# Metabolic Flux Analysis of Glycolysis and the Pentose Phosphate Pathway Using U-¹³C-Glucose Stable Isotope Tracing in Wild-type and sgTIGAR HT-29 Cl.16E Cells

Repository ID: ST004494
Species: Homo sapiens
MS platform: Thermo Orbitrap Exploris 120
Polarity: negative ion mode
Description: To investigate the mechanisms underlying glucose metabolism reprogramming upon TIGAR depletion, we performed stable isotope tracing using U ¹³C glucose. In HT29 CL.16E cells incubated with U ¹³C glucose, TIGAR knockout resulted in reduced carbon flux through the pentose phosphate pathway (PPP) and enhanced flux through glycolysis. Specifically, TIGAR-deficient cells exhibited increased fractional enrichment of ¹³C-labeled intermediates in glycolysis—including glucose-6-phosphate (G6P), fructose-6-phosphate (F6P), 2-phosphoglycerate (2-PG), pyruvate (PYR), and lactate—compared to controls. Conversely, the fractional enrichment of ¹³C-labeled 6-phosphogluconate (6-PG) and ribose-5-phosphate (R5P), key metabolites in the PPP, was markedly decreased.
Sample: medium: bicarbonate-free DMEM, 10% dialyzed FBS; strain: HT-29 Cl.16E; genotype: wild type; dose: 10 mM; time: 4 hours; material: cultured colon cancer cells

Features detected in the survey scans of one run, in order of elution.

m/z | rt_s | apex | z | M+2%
564.3442 | 20 | 5.9e5 | 1 | -
243.8994 | 20 | 4.3e5 | - | -
404.9876 | 20 | 3.3e5 | - | -
723.1783 | 20 | 2.7e5 | - | -
283.1104 | 20 | 2.0e5 | - | -
271.2101 | 20 | 1.9e5 | - | -
595.1533 | 20 | 1.8e5 | - | -
245.8947 | 20 | 1.7e5 | - | -
822.9323 | 20 | 1.3e6 | 1 | -
555.2856 | 20 | 1.3e6 | 1 | -
165.0409 | 20 | 1.2e6 | - | -
611.0631 | 20 | 8.8e5 | 1 | -
313.0785 | 20 | 4.6e5 | - | -
375.1848 | 20 | 4.6e5 | - | -
402.9907 | 20 | 3.8e5 | - | -
529.3170 | 20 | 3.8e5 | - | -
436.9516 | 20 | 3.7e5 | - | -
461.3635 | 20 | 3.2e5 | - | -
467.0059 | 20 | 2.6e5 | - | -
158.9391 | 20 | 2.4e5 | - | -
440.9465 | 20 | 2.0e5 | - | -
117.9287 | 20 | 1.9e5 | - | -
128.0354 | 20 | 1.9e5 | - | -
236.1053 | 20 | 1.8e5 | - | -
848.5347 | 21 | 1.8e6 | 1 | 20
91.0221 | 21 | 1.5e6 | - | -
656.9471 | 21 | 1.2e6 | - | -
297.0472 | 21 | 1.2e6 | - | -
626.0392 | 21 | 1.1e6 | 1 | 109
558.2602 | 21 | 1.1e6 | 1 | -
567.2856 | 21 | 7.7e5 | 1 | -
718.4172 | 21 | 6.1e5 | 1 | -
447.0641 | 21 | 5.5e5 | 1 | -
874.4448 | 21 | 5.4e5 | 1 | -
437.2407 | 21 | 5.3e5 | - | -
862.4453 | 21 | 5.3e5 | 1 | -
463.0124 | 21 | 5.3e5 | - | -
449.1355 | 21 | 4.5e5 | - | -
630.0329 | 21 | 3.8e5 | - | -
479.3741 | 21 | 3.7e5 | - | -
120.0316 | 21 | 3.3e5 | - | -
438.9488 | 21 | 3.2e5 | - | -
429.0509 | 21 | 3.0e5 | - | -
626.5111 | 21 | 3.0e5 | - | -
585.0225 | 21 | 2.7e5 | - | -
457.2504 | 21 | 2.3e5 | - | -
610.0447 | 21 | 1.9e5 | - | -
121.3215 | 21 | 1.8e5 | - | -
583.0256 | 21 | 1.8e5 | - | -
118.3214 | 21 | 1.8e5 | - | -
434.2660 | 21 | 1.5e6 | 1 | -
570.2600 | 21 | 1.2e6 | 1 | -
373.0451 | 21 | 1.0e6 | - | -
429.1948 | 21 | 9.2e5 | - | -
219.1754 | 21 | 8.1e5 | - | -
547.3073 | 21 | 7.8e5 | - | -
157.1234 | 21 | 7.0e5 | - | -
457.2264 | 21 | 6.2e5 | - | -
367.2312 | 21 | 6.2e5 | - | -
410.2215 | 21 | 6.0e5 | - | -
627.0587 | 21 | 5.6e5 | - | -
678.3861 | 21 | 5.2e5 | - | -
225.0076 | 21 | 4.8e5 | - | -
393.2774 | 21 | 4.6e5 | - | -
367.3579 | 21 | 4.3e5 | - | -
359.1534 | 21 | 3.2e5 | - | -
371.0659 | 21 | 3.0e5 | - | -
186.1136 | 21 | 2.9e5 | - | -
291.1966 | 21 | 2.4e5 | - | -
505.2724 | 21 | 2.2e5 | - | -
299.0442 | 21 | 2.2e5 | - | -
358.2386 | 21 | 2.2e5 | - | -
358.9463 | 21 | 1.8e5 | - | -
911.3461 | 21 | 1.8e6 | 1 | 63
404.1503 | 21 | 1.7e6 | 1 | -
221.1547 | 21 | 1.4e6 | - | -
321.2069 | 21 | 1.1e6 | - | -
507.2880 | 21 | 6.9e5 | - | -
413.1969 | 21 | 6.8e5 | - | -
433.2148 | 21 | 5.2e5 | - | -
381.2472 | 21 | 5.0e5 | - | -
359.1651 | 21 | 4.8e5 | - | -
302.1652 | 21 | 3.9e5 | - | -
277.1660 | 21 | 3.5e5 | - | -
459.2306 | 21 | 3.3e5 | - | -
527.0882 | 21 | 3.2e5 | - | -
385.3074 | 21 | 3.2e5 | - | -
390.2398 | 21 | 3.1e5 | - | -
612.9564 | 21 | 2.0e5 | - | -
116.9286 | 22 | 1.8e6 | - | -
427.0534 | 22 | 8.0e5 | - | -
421.2266 | 22 | 5.6e5 | - | -
805.5025 | 22 | 1.8e5 | - | -
492.0457 | 22 | 1.3e6 | 1 | -
309.2799 | 22 | 1.2e6 | - | -
613.5411 | 22 | 1.1e6 | 1 | -
425.0564 | 22 | 1.0e6 | - | -
891.3679 | 22 | 8.2e5 | 1 | 77
472.0561 | 22 | 8.2e5 | - | -
658.5167 | 22 | 8.2e5 | - | -
368.2418 | 22 | 6.7e5 | - | -
641.5722 | 22 | 6.1e5 | - | -
85.0043 | 22 | 5.2e5 | - | -
412.1924 | 22 | 3.4e5 | - | -
241.0564 | 22 | 2.9e5 | - | -
395.2622 | 22 | 2.8e5 | - | -
363.2516 | 22 | 1.6e6 | - | -
490.9615 | 22 | 1.5e6 | - | -
865.5023 | 22 | 1.2e6 | 1 | -
765.2631 | 22 | 1.2e6 | 1 | 77
167.1441 | 22 | 1.0e6 | - | -
713.3208 | 22 | 9.5e5 | - | -
395.2440 | 22 | 7.7e5 | - | -
477.0278 | 22 | 7.3e5 | - | -
297.3022 | 22 | 6.3e5 | - | -
381.2314 | 22 | 6.2e5 | - | -
297.2799 | 22 | 6.1e5 | - | -
121.2702 | 22 | 4.4e5 | - | -
743.4866 | 22 | 3.4e5 | - | -
351.2518 | 22 | 2.7e5 | - | -
751.2478 | 22 | 1.8e6 | 1 | 68
201.0710 | 22 | 1.6e6 | - | -
717.4712 | 22 | 1.4e6 | 1 | -
793.5021 | 22 | 1.0e6 | 1 | -
309.1742 | 22 | 8.5e5 | - | -
890.5915 | 22 | 8.4e5 | - | -
78.8146 | 22 | 6.8e5 | - | -
892.6061 | 22 | 5.9e5 | - | -
769.5027 | 22 | 5.8e5 | - | -
397.2265 | 22 | 5.5e5 | - | -
310.2834 | 22 | 5.2e5 | - | -
711.3059 | 22 | 5.2e5 | - | -
695.3117 | 22 | 4.5e5 | - | -
70.8164 | 22 | 3.4e5 | - | -
831.8965 | 22 | 2.7e5 | - | -
685.2904 | 23 | 1.8e6 | 1 | -
289.0871 | 23 | 1.6e6 | 1 | -
852.6116 | 23 | 9.5e5 | - | -
75.7000 | 23 | 9.5e5 | - | -
585.5098 | 23 | 8.8e5 | - | -
295.2642 | 23 | 8.3e5 | - | -
561.4862 | 23 | 8.2e5 | - | -
533.4553 | 23 | 7.8e5 | - | -
630.4849 | 23 | 7.8e5 | - | -
353.2003 | 23 | 7.8e5 | - | -
112.0517 | 23 | 6.7e5 | - | -
75.9219 | 23 | 6.0e5 | - | -
586.5134 | 23 | 6.0e5 | - | -
285.0535 | 23 | 6.0e5 | - | -
705.2964 | 23 | 5.6e5 | - | -
240.0592 | 23 | 5.5e5 | - | -
79.0365 | 23 | 4.7e5 | - | -
441.0512 | 23 | 4.2e5 | - | -
606.9846 | 23 | 4.2e5 | - | -
559.4703 | 23 | 3.8e5 | - | -
353.3060 | 23 | 3.5e5 | - | -
75.8115 | 23 | 3.5e5 | - | -
864.5759 | 23 | 1.7e6 | 1 | -
157.0240 | 23 | 1.6e6 | - | -
737.2325 | 23 | 1.2e6 | 1 | 65
347.2035 | 23 | 9.1e5 | - | -
341.2696 | 23 | 7.7e5 | - | -
729.2968 | 23 | 6.4e5 | - | -
330.2520 | 23 | 6.2e5 | - | -
669.4371 | 23 | 6.1e5 | - | -
719.4864 | 23 | 5.9e5 | - | -
805.5789 | 23 | 5.9e5 | - | -
803.5640 | 23 | 5.2e5 | - | -
295.2956 | 23 | 5.0e5 | - | -
606.9742 | 23 | 4.4e5 | - | -
353.2099 | 23 | 4.4e5 | - | -
691.2110 | 23 | 4.2e5 | - | -
755.2962 | 23 | 4.0e5 | - | -
388.3069 | 23 | 3.5e5 | - | -
761.5321 | 23 | 2.3e5 | - | -
840.5759 | 23 | 1.6e6 | 1 | -
793.5705 | 23 | 1.5e6 | - | -
866.5915 | 23 | 1.2e6 | - | -
200.0119 | 23 | 9.8e5 | - | -
653.2653 | 23 | 9.5e5 | - | -
679.2810 | 23 | 8.0e5 | - | -
277.2173 | 23 | 8.0e5 | - | -
850.5965 | 23 | 7.6e5 | 1 | -
269.2799 | 23 | 7.1e5 | - | -
898.5789 | 23 | 5.4e5 | - | -
793.5356 | 23 | 5.1e5 | - | -
340.2102 | 23 | 5.0e5 | - | -
824.5807 | 23 | 5.0e5 | - | -
263.2598 | 23 | 4.8e5 | - | -
682.2828 | 23 | 3.7e5 | - | -
335.2206 | 23 | 3.3e5 | - | -
804.6118 | 23 | 1.2e6 | - | -
184.9843 | 23 | 1.1e6 | - | -
91.0301 | 23 | 9.8e5 | - | -
299.2016 | 23 | 9.0e5 | - | -
782.3267 | 23 | 6.5e5 | - | -
800.5830 | 23 | 4.5e5 | - | -
89.0244 | 23 | 4.0e5 | - | -
307.2643 | 23 | 4.0e5 | - | -
1012.7943 | 23 | 3.5e5 | - | -
193.0870 | 23 | 3.2e5 | - | -
277.1809 | 23 | 3.1e5 | - | -
893.6101 | 23 | 2.9e5 | - | -
814.5605 | 24 | 1.6e6 | 1 | -
802.5974 | 24 | 1.6e6 | - | -
774.5415 | 24 | 1.5e6 | 1 | -
838.5605 | 24 | 1.2e6 | 1 | -
772.5287 | 24 | 1.2e6 | - | -
168.9894 | 24 | 9.1e5 | - | -
321.2200 | 24 | 9.1e5 | - | -
799.5607 | 24 | 8.3e5 | - | -
765.5256 | 24 | 7.7e5 | - | -
831.5952 | 24 | 6.1e5 | - | -
734.5131 | 24 | 6.0e5 | - | -
268.2363 | 24 | 5.7e5 | - | -
784.3245 | 24 | 5.0e5 | - | -
812.5446 | 24 | 4.8e5 | - | -
789.5275 | 24 | 4.2e5 | - | -
655.2617 | 24 | 3.6e5 | - | -
90.8427 | 24 | 3.6e5 | - | -
821.5667 | 24 | 2.4e5 | - | -
842.5920 | 24 | 1.6e6 | 1 | -
422.3275 | 24 | 1.1e6 | - | -
238.0721 | 24 | 9.1e5 | - | -
867.5943 | 24 | 7.5e5 | - | -
868.6063 | 24 | 6.6e5 | - | -
87.8406 | 24 | 6.2e5 | - | -
267.2732 | 24 | 6.0e5 | - | -
298.1296 | 24 | 5.6e5 | - | -
819.5509 | 24 | 4.4e5 | - | -
82.9464 | 24 | 2.9e5 | - | -
93.8459 | 24 | 2.5e5 | - | -
365.1393 | 24 | 1.7e6 | 1 | -
802.5602 | 24 | 1.0e6 | - | -
149.0096 | 24 | 9.3e5 | - | -
794.5735 | 24 | 6.6e5 | - | -
847.6173 | 24 | 6.6e5 | - | -
805.6139 | 24 | 6.6e5 | 1 | 48
828.6141 | 24 | 6.5e5 | 1 | -
90.7313 | 24 | 6.5e5 | - | -
313.2749 | 24 | 6.4e5 | - | -
152.0353 | 24 | 5.2e5 | - | -
836.5447 | 24 | 4.1e5 | - | -
827.5933 | 24 | 3.5e5 | - | -
85.9996 | 24 | 3.2e5 | - | -
90.9551 | 24 | 2.3e5 | - | -
445.1869 | 24 | 2.3e5 | - | -
832.6321 | 24 | 2.1e5 | - | -
199.1701 | 25 | 1.7e6 | - | -
804.5770 | 25 | 1.4e6 | - | -
776.5442 | 25 | 1.3e6 | 1 | -
754.2951 | 25 | 1.1e6 | - | -
803.6009 | 25 | 1.1e6 | - | -
788.5236 | 25 | 1.0e6 | - | -
736.5135 | 25 | 9.6e5 | 1 | 57
774.5662 | 25 | 9.6e5 | 1 | -
298.2469 | 25 | 7.8e5 | - | -
766.5397 | 25 | 7.8e5 | - | -
112.9856 | 25 | 6.7e5 | - | -
830.6275 | 25 | 6.2e5 | - | -
357.1496 | 25 | 6.1e5 | - | -
251.2016 | 25 | 5.9e5 | - | -
698.5131 | 25 | 5.8e5 | - | -
756.2926 | 25 | 5.6e5 | - | -
556.2682 | 25 | 5.4e5 | - | -
149.0608 | 25 | 3.5e5 | - | -
832.6044 | 25 | 3.1e5 | - | -
283.1106 | 25 | 3.1e5 | - | -
80.0557 | 25 | 3.1e5 | - | -
726.5447 | 25 | 3.0e5 | - | -
388.2529 | 25 | 2.8e5 | - | -
750.5645 | 25 | 2.5e5 | - | -
779.5587 | 25 | 2.5e5 | - | -
666.4509 | 25 | 2.0e5 | - | -
757.5501 | 25 | 1.8e5 | - | -
714.5080 | 25 | 1.8e6 | 1 | -
299.0264 | 25 | 1.2e6 | - | -
742.5395 | 25 | 1.1e6 | 1 | -
830.5921 | 25 | 9.3e5 | - | -
295.2279 | 25 | 6.5e5 | - | -
672.4976 | 25 | 5.7e5 | 1 | -
775.5477 | 25 | 5.3e5 | - | -
740.5239 | 25 | 5.0e5 | 1 | -
734.4776 | 25 | 4.5e5 | - | -
223.1703 | 25 | 4.4e5 | - | -
418.3256 | 25 | 3.6e5 | - | -
801.5794 | 25 | 2.9e5 | - | -
87.9520 | 25 | 2.8e5 | - | -
390.3225 | 25 | 2.8e5 | - | -
798.5851 | 25 | 2.1e5 | - | -
299.2592 | 25 | 1.8e6 | 1 | -
135.0452 | 25 | 1.1e6 | - | -
736.4920 | 25 | 8.7e5 | 1 | -
217.9765 | 25 | 8.5e5 | - | -
239.2017 | 25 | 6.9e5 | - | -
534.2839 | 25 | 6.6e5 | - | -
716.5237 | 25 | 5.5e5 | 1 | -
309.2047 | 25 | 5.4e5 | - | -
771.5296 | 25 | 4.1e5 | - | -
554.2524 | 25 | 2.9e5 | - | -
796.5797 | 25 | 2.5e5 | - | -
84.7260 | 25 | 2.5e5 | - | -
319.2279 | 25 | 2.5e5 | - | -
664.4194 | 25 | 2.5e5 | - | -
899.5826 | 25 | 2.3e5 | - | -
833.6387 | 25 | 2.0e5 | - | -
419.2392 | 25 | 1.9e5 | - | -
765.5040 | 25 | 1.9e5 | - | -
195.1391 | 25 | 1.9e6 | - | -
239.1289 | 25 | 1.4e6 | 1 | -
248.9733 | 25 | 8.9e5 | - | -
234.9837 | 25 | 7.6e5 | - | -
339.1812 | 25 | 6.4e5 | - | -
237.1860 | 25 | 5.1e5 | - | -
735.4637 | 25 | 4.6e5 | - | -
748.5500 | 25 | 4.5e5 | - | -
700.5284 | 25 | 3.7e5 | 1 | -
281.2121 | 25 | 3.3e5 | - | -
197.0204 | 25 | 2.7e5 | - | -
801.5985 | 25 | 2.6e5 | - | -
808.6210 | 25 | 2.6e5 | - | -
287.1501 | 25 | 2.1e5 | - | -
211.1703 | 26 | 8.1e5 | - | -
151.0401 | 26 | 6.2e5 | - | -
144.0455 | 26 | 5.9e5 | - | -
207.1391 | 26 | 5.0e5 | - | -
778.5593 | 26 | 4.0e5 | - | -
201.0254 | 26 | 3.0e5 | - | -
770.5547 | 26 | 2.4e5 | - | -
870.5479 | 26 | 2.2e5 | - | -
138.0197 | 26 | 1.6e6 | - | -
311.2229 | 26 | 6.1e5 | - | -
273.1708 | 26 | 5.5e5 | - | -
686.4766 | 26 | 5.2e5 | - | -
362.2913 | 26 | 4.4e5 | - | -
872.5631 | 26 | 4.0e5 | - | -
281.1734 | 26 | 3.3e5 | - | -
195.0663 | 26 | 3.3e5 | - | -
128.0353 | 26 | 2.3e5 | - | -
326.2701 | 26 | 2.2e5 | - | -
209.2039 | 26 | 2.0e5 | - | -
85.0295 | 26 | 1.8e5 | - | -
121.0295 | 26 | 1.6e6 | - | -
224.0565 | 26 | 1.0e6 | - | -
708.4459 | 26 | 9.6e5 | 1 | -
734.4604 | 26 | 8.5e5 | - | -
773.5471 | 26 | 6.4e5 | - | -
314.2160 | 26 | 5.3e5 | - | -
255.1966 | 26 | 4.5e5 | - | -
413.2091 | 26 | 4.2e5 | - | -
410.2347 | 26 | 3.7e5 | - | -
813.5476 | 26 | 2.7e5 | - | -
267.1966 | 26 | 2.3e5 | - | -
696.4972 | 26 | 2.3e5 | - | -
694.4662 | 26 | 2.1e5 | - | -
325.1575 | 26 | 2.0e5 | - | -
891.5952 | 26 | 1.9e5 | - | -
285.2435 | 26 | 8.1e5 | - | -
706.4301 | 26 | 5.6e5 | - | -
688.4928 | 26 | 4.5e5 | 1 | -
537.3644 | 26 | 3.1e5 | - | -
94.0047 | 26 | 2.8e5 | - | -
847.5821 | 26 | 1.8e5 | - | -
225.0720 | 27 | 8.6e5 | - | -
151.0765 | 27 | 2.2e5 | - | -
233.0832 | 27 | 1.9e5 | - | -
641.0906 | 27 | 1.9e5 | - | -
197.1547 | 27 | 1.2e6 | - | -
586.9442 | 27 | 2.0e5 | - | -
241.1810 | 27 | 4.7e5 | - | -
654.3413 | 27 | 3.1e5 | 1 | -
707.4335 | 27 | 1.9e5 | - | -
84.9907 | 28 | 2.6e5 | - | -
265.1574 | 28 | 2.0e5 | - | -
632.3931 | 28 | 2.0e5 | - | -
281.1429 | 28 | 1.9e5 | - | -
900.5937 | 28 | 1.7e5 | 1 | -
277.1446 | 28 | 9.6e5 | 1 | -
230.9969 | 28 | 7.2e5 | - | -
313.2385 | 28 | 3.8e5 | - | -
680.4143 | 28 | 3.0e5 | 1 | -
257.2122 | 28 | 1.9e5 | - | -
182.0095 | 28 | 2.1e5 | - | -
253.1417 | 28 | 2.1e5 | - | -
283.1340 | 28 | 1.8e5 | - | -
759.5659 | 28 | 6.7e5 | 1 | -
251.1653 | 28 | 3.2e5 | - | -
241.0731 | 29 | 1.8e6 | 1 | -
761.5818 | 29 | 1.0e6 | 1 | 14
93.0094 | 29 | 8.3e5 | - | -
183.1390 | 29 | 8.2e5 | 1 | -
227.1653 | 29 | 4.4e5 | - | -
253.1235 | 29 | 2.9e5 | - | -
534.3201 | 29 | 2.7e5 | - | -
591.3416 | 29 | 1.9e5 | - | -
162.9824 | 29 | 8.0e5 | - | -
309.1706 | 29 | 4.0e5 | 1 | -
295.1340 | 29 | 2.3e5 | - | -
628.3256 | 29 | 2.1e5 | - | -
656.3574 | 29 | 1.9e5 | - | -
